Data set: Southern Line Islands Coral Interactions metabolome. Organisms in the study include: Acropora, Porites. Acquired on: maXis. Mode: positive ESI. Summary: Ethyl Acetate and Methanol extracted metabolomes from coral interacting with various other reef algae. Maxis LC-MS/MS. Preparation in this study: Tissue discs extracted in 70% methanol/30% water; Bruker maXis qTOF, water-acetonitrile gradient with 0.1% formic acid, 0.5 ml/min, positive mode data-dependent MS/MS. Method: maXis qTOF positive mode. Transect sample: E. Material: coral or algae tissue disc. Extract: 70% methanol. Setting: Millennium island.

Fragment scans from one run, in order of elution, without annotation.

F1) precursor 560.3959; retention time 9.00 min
179.0695[5766], 197.0813[7294], 198.0831[1627], 239.0865[3300], 279.0827[1937], 391.2062[3156], 391.2437[1555], 448.2646[2798], 451.2271[3469], 503.3313[3254],
557.4042[1722], 558.3800[5214], 558.4368[1866], 560.3880[9999]

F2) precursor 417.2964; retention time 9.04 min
115.1281[4587], 167.1184[4128], 177.1259[4404], 181.0785[4863], 251.1138[4770], 259.1117[4128], 293.1678[4404], 323.2179[4128], 359.2268[4677], 359.2582[7983],
360.1789[4770], 385.2731[4677], 415.2986[4404], 417.2926[9999]

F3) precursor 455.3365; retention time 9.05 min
95.0833[627], 124.9562[676], 125.0608[664], 153.0527[9999], 154.0554[1907], 155.0576[664], 171.0640[1193], 172.0646[640], 283.1896[652], 392.2832[640],
397.1944[972], 397.2759[689], 452.4945[824], 453.2978[713]

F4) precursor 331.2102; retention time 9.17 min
98.0659[8329], 105.0691[7915], 158.1043[7704], 161.0989[9792], 192.1788[8541], 204.1179[6871], 230.1069[5206], 242.1405[8329], 261.1018[6246], 273.1145[8955],
294.1227[3748], 301.1478[7083], 311.3069[7497], 325.8244[9999]

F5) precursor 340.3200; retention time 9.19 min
111.1001[2186], 134.0992[2458], 149.1337[2678], 151.8904[2295], 153.0897[2350], 159.1598[2732], 172.1681[2458], 179.0756[2240], 200.1707[2405], 254.2791[3715],
255.2880[2568], 298.3058[9999], 299.3109[2732], 324.3212[2951]

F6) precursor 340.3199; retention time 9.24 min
97.1027[4035], 100.0752[4494], 107.0780[4221], 108.0875[4404], 111.0781[4221], 113.0471[5043], 121.1020[4953], 123.1188[9999], 125.0965[7524], 135.0759[4221],
210.2372[4128], 268.2613[4221], 281.1920[4221], 298.3159[4035]

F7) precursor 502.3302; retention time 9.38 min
135.0897[5835], 158.9697[6074], 166.1653[5479], 251.2117[7621], 279.0099[6906], 363.1845[7145], 416.2025[5955], 427.2912[5835], 433.2443[5835], 443.3076[8808],
455.3895[5595], 499.3680[9999], 499.4149[9883], 500.5114[5479]

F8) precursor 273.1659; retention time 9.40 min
107.0861[2964], 119.0866[9999], 133.0066[5092], 138.0996[4443], 175.0237[2593], 199.1189[2778], 273.1657[4353]

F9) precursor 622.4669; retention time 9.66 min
136.1188[733], 226.9451[733], 237.1220[871], 254.1383[940], 353.6670[871], 367.1555[899], 370.2472[733], 391.3304[747], 466.5320[926], 521.6631[774],
569.5544[747], 620.3653[913], 620.4248[899], 622.4641[9999]

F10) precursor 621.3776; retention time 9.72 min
97.0712[7140], 137.1303[6547], 161.1294[6307], 226.9518[9284], 292.9124[5950], 295.1615[6068], 337.2140[6783], 357.1825[5950], 412.8554[6425], 431.7791[6307],
466.5424[8927], 576.7393[5950], 618.3547[6068], 618.4865[9999]

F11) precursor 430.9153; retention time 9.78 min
90.9757[9748], 148.1075[4285], 158.8086[4537], 158.9628[9999], 253.1463[4454], 274.1644[4285], 321.1822[4199], 329.2000[4368], 345.2401[4368], 373.3097[4285],
387.2835[5125], 419.9469[4454], 429.2609[6554], 429.3379[4956]

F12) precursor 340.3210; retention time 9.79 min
94.0750[1433], 122.0940[1462], 123.0878[1345], 123.1210[1550], 135.1129[1578], 155.1430[1140], 208.9434[1257], 209.1215[1374], 229.0156[1286], 244.1114[1140],
320.3585[1666], 321.3352[1199], 337.4152[1199], 338.3403[9999]
